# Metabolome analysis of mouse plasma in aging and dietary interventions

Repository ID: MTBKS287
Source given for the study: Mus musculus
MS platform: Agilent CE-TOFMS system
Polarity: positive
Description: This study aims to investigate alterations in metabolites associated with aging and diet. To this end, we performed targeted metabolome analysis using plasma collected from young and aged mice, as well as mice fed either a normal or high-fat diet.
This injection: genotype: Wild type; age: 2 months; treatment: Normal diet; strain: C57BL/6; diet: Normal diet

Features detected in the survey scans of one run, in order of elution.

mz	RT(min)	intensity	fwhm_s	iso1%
97.171	21.05	7.9e3	147	-
385.291	21.07	2.8e3	90	-
413.331	21.10	2.9e3	7	-
457.345	21.10	2.6e3	5	-
297.239	21.13	2.7e3	7	-
68.024	21.14	4.0e3	5	-
83.149	21.15	3.2e3	15	-
151.090	21.16	4.0e3	47	-
165.059	21.16	3.6e3	47	-
87.079	21.17	2.6e3	34	-
74.135	21.17	2.6e3	4	-
66.277	21.18	7.1e3	4	-
425.220	21.18	6.3e3	19	-
66.314	21.19	6.7e3	4	-
116.997	21.20	6.2e3	9	-
135.002	21.20	6.0e3	13	-
68.020	21.20	4.0e3	8	-
66.766	21.20	3.9e3	7	-
162.991	21.21	4.5e3	6	-
297.245	21.21	2.6e3	10	-
107.072	21.27	4.0e3	13	-
297.239	21.31	2.7e3	3	-
65.799	21.33	1.2e4	7	-
65.991	21.34	8.9e3	7	-
66.286	21.34	7.4e3	5	-
68.016	21.34	3.8e3	4	-
65.930	21.35	9.4e3	7	-
66.253	21.35	7.6e3	15	-
116.986	21.38	4.3e3	5	-
66.512	21.40	4.9e3	5	-
162.990	21.40	4.0e3	8	-
65.827	21.43	1.2e4	5	-
425.213	21.43	6.5e3	13	-
311.254	21.43	4.7e3	116	-
66.643	21.43	4.4e3	6	-
66.931	21.43	3.3e3	8	-
83.149	21.43	2.9e3	7	-
64.976	21.45	2.7e3	5	-
162.995	21.46	4.3e3	21	-
68.022	21.47	4.2e3	27	-
66.277	21.48	7.0e3	3	-
67.313	21.49	2.6e3	10	-
65.963	21.51	9.0e3	4	-
66.804	21.51	3.7e3	13	-
182.033	21.51	2.9e3	10	-
66.624	21.54	4.8e3	5	-
66.230	21.56	1.0e4	14	-
97.216	21.56	2.5e3	6	-
66.024	21.59	8.6e3	5	-
107.073	21.61	3.8e3	15	-
66.469	21.64	5.2e3	7	-
116.997	21.64	4.8e3	5	-
67.021	21.67	3.1e3	7	-
83.149	21.68	3.1e3	7	-
64.980	21.70	2.6e3	6	-
377.330	21.74	3.5e3	242	-
67.026	21.74	3.2e3	13	-
66.249	21.75	7.9e3	5	-
66.465	21.76	5.1e3	5	-
182.038	21.76	3.0e3	27	-
425.213	21.77	6.4e3	5	-
297.245	21.77	2.5e3	15	-
116.996	21.79	7.3e3	7	-
165.059	21.79	3.5e3	19	-
66.160	21.81	1.2e4	5	-
66.024	21.81	8.6e3	10	-
182.033	21.81	2.9e3	7	-
68.998	21.83	5.5e3	101	-
162.991	21.83	5.1e3	19	-
164.984	21.83	2.5e3	11	-
135.002	21.84	6.7e3	17	-
151.095	21.85	3.6e3	5	-
68.020	21.88	4.1e3	11	-
66.747	21.88	3.7e3	5	-
67.002	21.89	3.2e3	7	-
425.212	21.90	6.1e3	7	-
66.785	21.93	4.0e3	6	-
107.072	21.93	3.6e3	38	-
276.120	21.95	4.3e3	9	17
67.360	21.97	2.5e3	7	-
116.997	22.00	4.7e3	14	-
162.990	22.00	3.7e3	10	-
67.266	22.00	2.7e3	5	-
134.997	22.01	5.5e3	11	-
297.239	22.01	2.6e3	11	-
68.016	22.03	3.9e3	6	-
165.004	22.03	2.5e3	6	-
425.219	22.04	6.5e3	11	-
67.351	22.05	2.5e3	6	-
87.079	22.06	2.6e3	21	-
83.149	22.08	2.9e3	49	-
67.214	22.10	3.0e3	7	-
182.033	22.10	2.8e3	5	-
425.213	22.11	6.3e3	6	-
66.832	22.11	3.7e3	7	-
67.247	22.11	2.8e3	6	-
87.042	22.14	3.5e3	537	-
66.005	22.15	8.5e3	7	-
66.230	22.19	8.2e3	5	-
66.992	22.20	3.1e3	3	-
87.081	22.21	2.8e3	17	-
162.995	22.24	3.6e3	19	-
425.212	22.25	7.0e3	9	-
66.319	22.25	6.9e3	6	-
116.986	22.25	4.5e3	7	-
66.427	22.27	5.9e3	6	-
135.002	22.28	6.6e3	23	-
162.990	22.28	5.1e3	21	-
66.159	22.29	1.3e4	7	-
66.512	22.31	4.9e3	6	-
65.949	22.34	9.2e3	4	-
66.408	22.34	6.0e3	7	-
182.038	22.34	2.7e3	16	-
66.719	22.36	4.2e3	6	-
66.780	22.39	4.0e3	4	-
66.277	22.40	7.1e3	5	-
297.239	22.40	2.7e3	19	22
64.018	22.44	4.6e3	147	-
66.690	22.44	4.4e3	5	-
385.291	22.44	2.5e3	25	-
66.578	22.45	4.6e3	5	-
68.023	22.45	3.8e3	4	-
66.019	22.47	8.7e3	8	-
425.220	22.47	6.8e3	28	-
134.997	22.47	5.5e3	9	-
66.160	22.48	1.2e4	3	-
66.352	22.54	6.4e3	6	-
425.213	22.56	6.7e3	10	-
116.986	22.60	4.7e3	19	-
66.851	22.60	3.5e3	7	-
117.010	22.60	2.9e3	12	-
66.597	22.63	4.6e3	9	-
68.017	22.64	3.8e3	8	-
66.160	22.65	1.3e4	14	-
297.239	22.66	2.7e3	9	-
66.253	22.67	7.7e3	7	-
162.990	22.67	4.5e3	13	-
385.291	22.67	2.5e3	19	-
67.276	22.70	2.6e3	5	-
67.021	22.74	3.2e3	12	-
117.010	22.77	2.7e3	5	-
68.018	22.78	4.3e3	9	-
65.967	22.80	9.0e3	5	-
68.996	22.80	5.8e3	4	-
107.069	22.81	3.4e3	5	-
68.076	22.83	2.8e3	7	-
74.135	22.83	2.6e3	10	-
116.986	22.88	4.7e3	7	-
66.230	22.89	7.7e3	7	-
165.059	22.89	3.6e3	37	-
66.024	22.90	8.8e3	9	-
107.072	22.90	3.9e3	28	-
425.213	22.91	6.5e3	18	-
457.353	22.93	3.0e3	213	-
67.403	22.93	2.6e3	3	-
66.521	22.94	4.9e3	9	-
68.021	22.96	4.0e3	13	-
67.166	22.96	3.5e3	4	-
51.106	22.96	2.5e3	49	-
183.211	22.97	2.6e3	334	-
66.196	22.98	9.8e3	5	-
66.596	22.98	4.5e3	7	-
65.921	22.99	9.5e3	4	-
425.220	22.99	6.6e3	11	-
182.033	22.99	2.9e3	61	-
135.002	23.00	5.5e3	10	-
66.898	23.00	3.2e3	5	-
87.081	23.00	2.6e3	49	-
297.245	23.00	2.6e3	4	-
84.077	23.00	2.6e3	313	-
67.021	23.03	3.3e3	5	-
67.276	23.04	2.6e3	3	-
66.822	23.05	3.5e3	5	-
182.038	23.05	2.8e3	9	-
385.291	23.06	2.6e3	29	23
116.996	23.07	6.2e3	13	-
66.903	23.10	3.4e3	5	-
457.353	23.15	3.0e3	4	-
97.172	23.17	4.8e3	35	-
83.149	23.17	2.9e3	19	-
125.039	23.19	3.0e3	378	-
457.353	23.23	2.6e3	12	-
425.220	23.24	6.7e3	5	-
67.238	23.24	2.9e3	12	-
197.224	23.24	2.5e3	6	-
135.002	23.25	6.5e3	11	-
68.068	23.25	2.6e3	10	-
297.239	23.26	2.9e3	13	-
66.024	23.28	9.0e3	11	-
107.069	23.29	4.1e3	22	-
425.213	23.30	6.5e3	9	-
66.324	23.33	7.0e3	5	-
134.997	23.34	6.4e3	6	-
165.013	23.35	2.5e3	10	-
66.385	23.37	6.2e3	6	-
66.342	23.39	6.4e3	3	-
66.992	23.40	3.1e3	6	-
425.220	23.41	6.7e3	8	-
68.998	23.43	5.6e3	67	-
116.986	23.43	4.6e3	9	-
182.038	23.43	3.0e3	17	-
65.968	23.44	9.3e3	5	-
421.354	23.44	3.0e3	482	-
67.181	23.48	3.4e3	7	-
64.980	23.48	2.7e3	12	-
66.531	23.49	4.8e3	6	-
66.667	23.49	4.3e3	7	-
97.172	23.50	4.1e3	26	-
66.305	23.53	6.8e3	3	-
68.019	23.53	4.1e3	8	-
66.941	23.53	3.1e3	4	-
297.239	23.53	2.7e3	15	23
67.375	23.53	2.5e3	6	-
135.002	23.54	5.7e3	6	-
67.238	23.54	2.8e3	7	-
134.997	23.55	6.4e3	7	-
162.991	23.55	5.0e3	54	-
84.962	23.55	3.2e3	68	-
369.301	23.56	4.8e3	385	-
66.634	23.56	4.3e3	4	-
83.149	23.56	2.9e3	26	-
68.072	23.56	2.7e3	5	-
457.352	23.57	2.9e3	22	-
68.023	23.59	4.0e3	5	-
66.747	23.61	3.8e3	7	-
107.072	23.61	3.7e3	17	-
116.986	23.65	4.2e3	8	-
117.007	23.65	2.5e3	5	-
425.213	23.66	6.6e3	22	-
66.432	23.66	5.5e3	5	-
51.106	23.69	2.6e3	88	-
67.313	23.70	2.7e3	7	-
66.305	23.71	6.8e3	6	-
68.017	23.74	3.8e3	7	-
165.063	23.74	3.7e3	8	-
135.002	23.75	6.8e3	5	-
162.995	23.75	4.4e3	16	-
84.961	23.75	3.2e3	5	-
66.898	23.76	3.4e3	5	-
64.980	23.78	2.6e3	7	-
66.643	23.81	4.2e3	5	-
66.573	23.83	4.7e3	4	-
65.991	23.84	9.1e3	7	-
117.010	23.86	2.7e3	10	-
68.022	23.87	3.9e3	13	-
66.790	23.87	3.8e3	7	-
83.149	23.87	2.9e3	11	-
67.342	23.88	2.6e3	7	-
87.079	23.88	2.5e3	17	-
74.136	23.88	2.5e3	10	-
67.200	23.95	3.1e3	4	-
457.346	23.95	2.5e3	11	-
66.992	23.98	3.2e3	3	-
297.239	23.99	2.6e3	20	-
116.996	24.00	6.7e3	5	-
425.213	24.00	6.4e3	5	-
162.991	24.00	4.5e3	19	19
165.059	24.00	4.0e3	57	-
182.033	24.00	3.1e3	39	-
162.995	24.01	3.9e3	9	-
66.823	24.01	3.6e3	7	-
66.530	24.03	5.0e3	5	-
179.027	24.03	2.9e3	1481	-
97.171	24.05	4.8e3	18	-
107.069	24.05	3.7e3	6	-
83.149	24.05	2.9e3	17	-
64.975	24.06	2.8e3	5	-
69.000	24.07	4.6e3	7	-
68.023	24.07	4.0e3	15	-
68.068	24.07	2.8e3	7	-
67.025	24.08	3.5e3	13	-
116.986	24.09	4.9e3	7	-
66.803	24.09	3.8e3	9	-
67.162	24.10	3.3e3	10	-
67.209	24.11	3.0e3	4	-
67.295	24.11	2.5e3	7	-
66.253	24.13	7.4e3	5	-
425.220	24.15	6.4e3	8	-
97.171	24.16	4.1e3	30	-
66.024	24.20	8.7e3	5	-
162.996	24.27	4.0e3	12	-
267.228	24.28	2.6e3	20	-
66.658	24.31	4.6e3	5	-
67.181	24.34	3.6e3	5	-
164.984	24.34	2.5e3	9	-
162.990	24.35	3.4e3	4	-
182.033	24.37	3.0e3	19	-
66.404	24.39	5.7e3	6	-
66.474	24.39	5.4e3	5	-
66.780	24.39	3.7e3	5	-
116.986	24.40	5.3e3	5	-
68.018	24.40	4.3e3	17	-
297.239	24.40	2.9e3	5	-
66.427	24.41	5.7e3	5	-
66.931	24.41	3.2e3	5	-
83.149	24.43	2.8e3	5	-
135.002	24.44	7.7e3	51	-
162.991	24.44	5.4e3	6	-
84.962	24.44	3.9e3	37	-
66.785	24.46	3.8e3	5	-
457.353	24.49	2.9e3	66	-
66.559	24.53	4.7e3	3	-
66.945	24.53	3.1e3	5	-
66.681	24.54	4.2e3	8	-
425.213	24.56	6.9e3	59	-
66.917	24.56	3.2e3	7	-
65.790	24.58	1.2e4	5	-
84.962	24.58	3.1e3	5	-
385.291	24.59	2.9e3	99	-
87.080	24.59	2.8e3	62	-
66.230	24.61	8.2e3	5	-
67.323	24.61	2.5e3	5	-
66.719	24.64	4.0e3	5	-
64.016	24.65	4.3e3	11	-
134.997	24.66	5.4e3	7	-
107.069	24.66	3.9e3	5	-
68.072	24.66	2.6e3	5	-
66.408	24.67	5.6e3	4	-
377.323	24.70	3.3e3	3	35
135.022	24.71	2.6e3	3	-
66.691	24.73	4.1e3	5	-
66.766	24.73	3.7e3	7	-
66.587	24.74	4.5e3	4	-
66.024	24.75	8.8e3	5	-
66.291	24.78	6.9e3	4	-
369.296	24.79	4.0e3	7	-
68.997	24.81	5.6e3	65	-
116.986	24.83	4.4e3	4	-
107.073	24.83	4.2e3	49	-
135.002	24.84	6.6e3	5	-
66.884	24.84	3.4e3	7	-
162.995	24.85	4.7e3	5	-
64.985	24.88	2.6e3	7	-
66.160	24.89	1.3e4	3	-
134.997	24.90	5.6e3	13	-
66.418	24.90	5.6e3	7	-
68.020	24.90	4.0e3	25	-
84.962	24.90	3.4e3	25	-
162.991	24.91	5.1e3	31	-
165.059	24.93	3.9e3	27	-
64.018	24.94	4.3e3	22	-
66.686	24.96	4.2e3	7	-
67.285	24.98	2.8e3	3	-
377.330	24.99	3.2e3	41	-
182.033	25.05	2.9e3	39	-
66.851	25.08	3.5e3	7	-
297.239	25.08	2.8e3	14	-
67.304	25.08	2.7e3	5	-
151.095	25.09	4.2e3	6	-
67.162	25.11	3.3e3	4	-
83.149	25.11	2.9e3	34	-
107.072	25.13	3.8e3	13	-
162.991	25.15	4.9e3	20	-
66.399	25.16	6.1e3	5	-
84.962	25.17	3.9e3	9	-
66.860	25.17	3.5e3	8	-
66.997	25.18	3.0e3	6	-
97.216	25.18	2.5e3	5	-
66.427	25.19	5.7e3	5	-
65.836	25.21	1.1e4	6	-
74.135	25.23	2.6e3	6	-
425.213	25.24	6.6e3	11	31
107.069	25.24	3.7e3	7	-
117.010	25.24	3.0e3	4	-
67.318	25.24	2.7e3	5	-
66.253	25.25	7.7e3	5	-
66.394	25.25	6.2e3	7	-
487.359	25.26	3.3e3	385	-
67.276	25.26	2.9e3	7	-
66.343	25.28	6.4e3	5	-
165.059	25.29	3.4e3	10	-
297.246	25.29	2.7e3	13	-
135.002	25.30	6.1e3	19	-
67.228	25.30	2.9e3	5	-
66.024	25.33	9.0e3	7	-
425.220	25.33	6.3e3	5	-
66.502	25.33	5.8e3	5	-
197.229	25.33	2.6e3	65	-
182.038	25.33	2.5e3	15	-
65.874	25.34	1.1e4	7	-
425.213	25.37	6.2e3	5	-
66.516	25.37	5.1e3	4	-
64.020	25.37	4.2e3	11	-
66.879	25.38	3.5e3	5	-
182.033	25.38	2.9e3	33	-
67.333	25.38	2.7e3	5	-
66.187	25.39	1.2e4	9	-
425.220	25.41	6.9e3	19	-
66.747	25.41	3.9e3	3	-
68.021	25.44	4.3e3	5	-
66.813	25.44	3.7e3	7	-
165.059	25.44	3.3e3	5	-
51.105	25.44	2.6e3	33	-
116.986	25.45	4.8e3	19	-
162.996	25.45	3.2e3	13	-
66.959	25.48	3.2e3	9	-
107.073	25.50	3.6e3	21	-
67.257	25.55	2.7e3	8	-
297.239	25.57	2.7e3	20	-
67.025	25.58	3.2e3	5	-
